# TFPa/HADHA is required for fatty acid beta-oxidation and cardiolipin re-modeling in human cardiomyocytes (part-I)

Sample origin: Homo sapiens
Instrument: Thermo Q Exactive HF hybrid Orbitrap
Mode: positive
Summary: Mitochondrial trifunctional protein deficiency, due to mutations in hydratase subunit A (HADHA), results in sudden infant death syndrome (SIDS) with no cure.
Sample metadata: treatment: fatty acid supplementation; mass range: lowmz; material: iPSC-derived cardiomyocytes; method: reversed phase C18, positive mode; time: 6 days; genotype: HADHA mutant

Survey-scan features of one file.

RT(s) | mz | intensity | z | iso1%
737 | 214.1007 | 1.1e6 | - | -
737 | 935.9537 | 2.4e5 | - | -
737 | 214.1088 | 2.2e5 | - | -
737 | 237.0769 | 1.6e5 | - | -
737 | 934.9512 | 2.4e5 | - | -
737 | 301.1944 | 4.4e5 | - | -
737 | 315.2101 | 2.9e5 | - | -
738 | 227.2063 | 7.2e5 | 1 | 9
738 | 149.0170 | 5.2e5 | - | -
738 | 1042.9890 | 3.8e5 | 1 | 88
738 | 279.1822 | 3.0e5 | - | -
738 | 213.2297 | 2.6e5 | - | -
738 | 229.1087 | 2.4e5 | - | -
738 | 149.0325 | 2.1e5 | - | -
738 | 214.9548 | 2.1e5 | - | -
738 | 367.3356 | 1.4e6 | 1 | 28
738 | 167.0338 | 1.4e6 | - | -
738 | 948.9680 | 6.8e5 | 1 | 65
739 | 1101.0093 | 9.7e5 | 1 | 109
739 | 502.3159 | 2.0e5 | - | -
739 | 533.4423 | 1.9e5 | - | -
739 | 520.4360 | 1.6e5 | - | -
740 | 279.1446 | 6.5e5 | - | -
740 | 279.1358 | 2.8e5 | - | -
740 | 214.1119 | 2.2e5 | - | -
740 | 149.0303 | 4.0e5 | - | -
740 | 1129.0977 | 1.4e6 | 1 | 85
740 | 147.1168 | 3.4e5 | - | -
740 | 1087.0483 | 2.6e5 | 1 | 35
740 | 142.0040 | 2.6e5 | - | -
741 | 159.0303 | 8.4e5 | - | -
741 | 130.1618 | 8.2e5 | - | -
741 | 214.0738 | 5.6e5 | - | -
741 | 161.1324 | 2.6e5 | - | -
741 | 1101.0664 | 3.8e5 | - | -
741 | 243.2106 | 2.9e5 | - | -
741 | 135.1168 | 2.6e5 | - | -
741 | 676.6603 | 2.4e5 | - | -
741 | 257.2263 | 2.1e5 | - | -
741 | 146.1539 | 1.9e5 | - | -
741 | 175.1481 | 1.5e5 | - | -
742 | 214.1459 | 6.1e5 | - | -
742 | 214.1086 | 3.3e5 | - | -
742 | 214.0670 | 2.6e5 | - | -
742 | 214.1053 | 5.1e5 | - | -
742 | 195.1857 | 2.2e5 | - | -
742 | 156.1383 | 1.6e5 | - | -
743 | 214.0800 | 1.2e6 | - | -
743 | 219.0475 | 7.6e5 | - | -
743 | 214.1016 | 1.1e6 | - | -
743 | 368.2700 | 5.8e5 | - | -
743 | 149.0169 | 4.5e5 | - | -
743 | 212.1971 | 4.0e5 | - | -
743 | 253.2407 | 1.9e5 | - | -
743 | 487.3923 | 1.8e5 | - | -
744 | 282.1674 | 2.0e5 | - | -
744 | 214.9555 | 1.9e5 | - | -
744 | 145.1781 | 1.5e5 | - | -
744 | 200.1919 | 1.5e5 | - | -
744 | 353.2517 | 4.8e5 | - | -
744 | 192.0735 | 4.0e5 | - | -
744 | 247.1664 | 2.0e5 | - | -
744 | 371.1625 | 1.7e5 | - | -
745 | 297.2899 | 1.8e5 | - | -
745 | 212.0743 | 4.7e5 | - | -
745 | 214.0705 | 3.6e5 | - | -
745 | 213.2325 | 1.8e5 | - | -
745 | 210.0840 | 6.4e5 | - | -
745 | 151.0274 | 4.8e5 | - | -
745 | 371.3152 | 3.1e5 | - | -
746 | 239.2246 | 6.3e5 | - | -
746 | 258.8180 | 1.7e5 | - | -
747 | 281.1649 | 1.9e6 | - | -
747 | 130.1636 | 6.1e5 | - | -
747 | 464.3731 | 6.1e5 | - | -
747 | 201.0580 | 2.3e5 | - | -
747 | 151.0303 | 1.8e5 | - | -
747 | 213.1908 | 1.0e6 | - | -
747 | 132.1657 | 2.9e5 | - | -
747 | 339.3453 | 1.9e5 | - | -
748 | 132.1382 | 1.4e6 | - | -
748 | 226.2123 | 2.3e5 | - | -
748 | 130.1669 | 2.1e5 | - | -
748 | 157.1164 | 1.5e5 | - | -
748 | 135.0837 | 6.3e5 | - | -
748 | 214.1086 | 4.4e5 | - | -
748 | 217.9674 | 2.0e5 | - | -
749 | 214.1010 | 1.1e6 | - | -
749 | 137.0710 | 2.1e5 | - | -
750 | 214.0738 | 5.0e5 | - | -
750 | 210.3140 | 2.1e5 | - | -
750 | 144.1747 | 1.3e6 | - | -
750 | 160.0227 | 5.5e5 | - | -
750 | 262.0504 | 2.9e5 | - | -
750 | 213.2322 | 2.0e5 | - | -
750 | 138.9065 | 1.5e5 | - | -
751 | 214.0774 | 1.2e6 | - | -
751 | 230.1019 | 1.7e5 | - | -
751 | 506.4202 | 2.1e5 | - | -
751 | 436.3415 | 1.7e5 | - | -
752 | 159.0110 | 1.7e6 | - | -
752 | 131.1562 | 3.2e5 | - | -
752 | 371.2402 | 2.9e5 | - | -
752 | 393.2901 | 8.2e5 | - | -
752 | 121.0284 | 5.7e5 | - | -
752 | 339.2361 | 2.7e5 | - | -
752 | 158.1538 | 2.5e5 | - | -
752 | 602.5170 | 1.9e5 | - | -
752 | 502.3159 | 1.8e5 | - | -
753 | 494.4110 | 2.0e5 | - | -
753 | 130.1532 | 3.9e5 | - | -
753 | 237.0758 | 1.7e5 | - | -
754 | 338.2325 | 1.4e6 | - | -
754 | 217.0884 | 9.2e5 | - | -
754 | 369.3513 | 7.2e5 | 1 | 30
754 | 283.2743 | 6.9e5 | - | -
754 | 135.0837 | 6.6e5 | - | -
754 | 254.8237 | 3.9e5 | - | -
754 | 315.2101 | 2.8e5 | - | -
754 | 214.0330 | 2.3e5 | - | -
754 | 282.2792 | 2.1e5 | - | -
754 | 238.2128 | 1.8e5 | - | -
754 | 265.1435 | 5.9e5 | - | -
754 | 357.1473 | 1.7e5 | - | -
754 | 140.1433 | 1.7e5 | - | -
754 | 493.4080 | 9.3e5 | - | -
754 | 130.1627 | 5.9e5 | - | -
754 | 324.1997 | 2.2e5 | - | -
754 | 664.4565 | 1.7e5 | - | -
755 | 130.1534 | 3.4e5 | - | -
755 | 382.2856 | 2.2e5 | - | -
755 | 359.0994 | 2.0e5 | - | -
756 | 501.4076 | 2.7e5 | - | -
756 | 214.9530 | 2.6e5 | - | -
756 | 281.8425 | 2.5e5 | - | -
756 | 520.4357 | 2.0e5 | - | -
756 | 277.8815 | 1.9e5 | - | -
756 | 283.8397 | 1.7e5 | - | -
756 | 213.2312 | 2.4e5 | - | -
757 | 214.0800 | 1.0e6 | - | -
757 | 214.0739 | 5.2e5 | - | -
757 | 243.0193 | 3.5e5 | - | -
757 | 436.3248 | 1.6e5 | - | -
757 | 304.2109 | 1.5e5 | - | -
757 | 130.1640 | 6.1e5 | - | -
757 | 241.2220 | 2.4e5 | - | -
757 | 342.1913 | 2.4e5 | - | -
758 | 450.3575 | 2.8e5 | - | -
758 | 214.0702 | 2.1e5 | - | -
758 | 210.3154 | 1.8e5 | - | -
758 | 314.7792 | 1.7e5 | - | -
758 | 130.1638 | 4.2e5 | - | -
759 | 256.8205 | 4.0e5 | - | -
759 | 229.1086 | 3.8e5 | - | -
759 | 432.2381 | 1.8e5 | - | -
759 | 372.7379 | 1.6e5 | - | -
759 | 277.9104 | 6.7e5 | - | -
759 | 335.8686 | 2.3e5 | - | -
759 | 196.8652 | 2.0e5 | - | -
759 | 146.1539 | 1.6e5 | - | -
759 | 184.1444 | 1.5e5 | - | -
760 | 139.1229 | 8.0e5 | - | -
760 | 345.8975 | 4.1e5 | - | -
760 | 198.8623 | 2.0e5 | - | -
760 | 157.1699 | 1.8e5 | - | -
760 | 132.1382 | 1.7e6 | 1 | 9
760 | 323.1964 | 1.0e6 | - | -
760 | 435.3216 | 5.3e5 | - | -
760 | 153.1386 | 3.5e5 | - | -
760 | 214.0703 | 3.1e5 | - | -
760 | 579.2925 | 3.1e5 | - | -
760 | 403.8565 | 1.8e5 | - | -
760 | 167.1542 | 1.6e5 | - | -
760 | 691.4183 | 1.5e5 | - | -
760 | 239.1487 | 1.5e5 | - | -
760 | 125.1074 | 7.0e5 | - | -
761 | 206.8938 | 3.6e5 | - | -
761 | 208.8912 | 2.8e5 | - | -
761 | 274.8813 | 1.7e5 | - | -
761 | 537.3948 | 1.6e5 | - | -
761 | 216.9226 | 1.9e6 | - | -
761 | 247.1665 | 1.9e6 | 1 | 14
761 | 420.8847 | 7.9e5 | - | -
761 | 218.9198 | 5.1e5 | - | -
761 | 410.8564 | 3.4e5 | - | -
761 | 214.0739 | 3.3e5 | - | -
761 | 342.8690 | 2.8e5 | - | -
761 | 284.9102 | 2.3e5 | - | -
761 | 478.8434 | 2.2e5 | - | -
761 | 354.8942 | 2.1e5 | - | -
761 | 243.9417 | 2.1e5 | - | -
761 | 422.8820 | 1.9e5 | - | -
761 | 165.1136 | 1.6e5 | - | -
762 | 362.9262 | 1.5e6 | - | -
762 | 430.9138 | 1.5e6 | - | -
762 | 294.9390 | 8.0e5 | - | -
762 | 352.8974 | 7.6e5 | - | -
762 | 158.9641 | 6.8e5 | - | -
762 | 498.9008 | 6.8e5 | - | -
762 | 178.0950 | 6.6e5 | - | -
762 | 429.2401 | 5.6e5 | - | -
762 | 488.8722 | 5.1e5 | - | -
762 | 566.8884 | 4.2e5 | - | -
762 | 295.9564 | 1.9e5 | - | -
762 | 138.1277 | 1.8e5 | - | -
762 | 370.2461 | 1.8e5 | - | -
762 | 413.8848 | 1.5e5 | - | -
762 | 187.0575 | 1.2e6 | 1 | 15
762 | 488.9554 | 3.5e5 | - | -
762 | 185.1149 | 2.3e5 | - | -
762 | 210.3133 | 2.2e5 | - | -
762 | 214.1477 | 2.0e5 | - | -
763 | 300.1445 | 1.7e6 | - | -
763 | 236.0722 | 1.4e6 | 1 | 12
763 | 242.1206 | 1.2e6 | 1 | 10
763 | 198.9566 | 9.7e5 | - | -
763 | 284.9933 | 6.9e5 | - | -
763 | 258.0976 | 6.7e5 | - | -
763 | 146.1652 | 4.6e5 | - | -
763 | 420.9682 | 3.3e5 | - | -
763 | 213.2305 | 2.3e5 | - | -
763 | 258.1153 | 2.2e5 | - | -
763 | 352.9807 | 2.2e5 | - | -
763 | 214.9539 | 2.1e5 | - | -
763 | 218.1207 | 2.0e5 | - | -
763 | 217.9680 | 1.8e5 | - | -
763 | 410.9392 | 1.5e5 | - | -
763 | 128.9535 | 1.3e6 | - | -
763 | 252.0456 | 4.8e5 | 1 | 9
763 | 264.9282 | 4.3e5 | - | -
763 | 188.9278 | 2.1e5 | - | -
763 | 332.9153 | 1.9e5 | - | -
763 | 164.9205 | 6.5e5 | - | -
763 | 258.1498 | 2.1e5 | - | -
764 | 232.9077 | 1.9e5 | - | -
764 | 430.9137 | 4.5e5 | - | -
764 | 352.8975 | 4.2e5 | - | -
764 | 420.8848 | 3.6e5 | - | -
764 | 189.0732 | 1.9e5 | - | -
764 | 436.3418 | 1.7e5 | - | -
764 | 206.8938 | 1.6e5 | - | -
764 | 556.8598 | 1.6e5 | - | -
765 | 284.9101 | 1.6e5 | - | -
766 | 140.0681 | 2.1e5 | - | -
767 | 214.0704 | 2.0e5 | - | -
770 | 198.1766 | 2.2e5 | - | -
776 | 196.1613 | 1.5e5 | - | -
776 | 149.0234 | 1.7e6 | - | -
